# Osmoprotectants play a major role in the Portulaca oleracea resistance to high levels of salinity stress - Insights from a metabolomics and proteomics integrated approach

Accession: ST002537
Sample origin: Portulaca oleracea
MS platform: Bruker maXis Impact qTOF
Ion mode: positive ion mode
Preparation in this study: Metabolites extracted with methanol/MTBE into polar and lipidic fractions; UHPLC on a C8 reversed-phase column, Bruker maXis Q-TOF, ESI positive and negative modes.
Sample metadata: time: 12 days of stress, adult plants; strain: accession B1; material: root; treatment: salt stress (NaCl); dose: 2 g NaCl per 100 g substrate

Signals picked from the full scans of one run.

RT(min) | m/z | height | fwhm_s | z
0.07 | 691.2 | 3.1e3 | 2 | -
0.08 | 770.9 | 8.2e4 | 4 | -
0.08 | 301.1 | 4.4e4 | 2 | 1
0.08 | 413.3 | 2.4e4 | 2 | 1
0.08 | 469.3 | 1.2e4 | 2 | 1
0.08 | 284.3 | 8.8e3 | 2 | 1
0.08 | 635.9 | 8.7e3 | 3 | 1
0.08 | 550.6 | 8.7e3 | 2 | 1
0.08 | 329.2 | 8.3e3 | 2 | 1
0.08 | 839.3 | 8.1e3 | 1 | 1
0.08 | 360.3 | 6.5e3 | 2 | 1
0.08 | 315.2 | 6.4e3 | 2 | 1
0.08 | 522.6 | 5.6e3 | 2 | 1
0.08 | 689.2 | 5.3e3 | 2 | 1
0.08 | 261.1 | 3.2e3 | 3 | -
0.08 | 591.5 | 3.1e3 | 2 | -
0.08 | 340.4 | 2.9e3 | 2 | -
0.09 | 199.1 | 1.6e4 | 4 | -
0.09 | 368.4 | 1.3e4 | 2 | 1
0.09 | 441.3 | 7.9e3 | 2 | 1
0.09 | 353.3 | 6.1e3 | 2 | 1
0.09 | 271.2 | 5.1e3 | 3 | -
0.09 | 873.8 | 4.8e3 | 3 | -
0.09 | 217.1 | 4.0e3 | 2 | -
0.09 | 178.1 | 3.8e3 | 2 | -
0.09 | 703.4 | 3.1e3 | 3 | -
0.09 | 159.0 | 1.1e5 | 3 | 1
0.09 | 498.9 | 9.4e4 | 4 | 1
0.09 | 998.1 | 2.9e3 | 3 | -
0.10 | 227.0 | 7.9e5 | 3 | 1
0.10 | 430.9 | 2.6e5 | 3 | 1
0.10 | 362.9 | 2.6e5 | 3 | 1
0.10 | 91.0 | 1.4e5 | 3 | -
0.10 | 566.9 | 1.1e5 | 4 | 1
0.10 | 702.9 | 1.0e5 | 4 | 1
0.10 | 634.9 | 7.8e4 | 4 | -
0.10 | 838.8 | 7.6e4 | 4 | 1
0.10 | 974.8 | 4.6e4 | 3 | 1
0.10 | 294.9 | 4.3e4 | 3 | 1
0.10 | 804.8 | 3.5e4 | 3 | 1
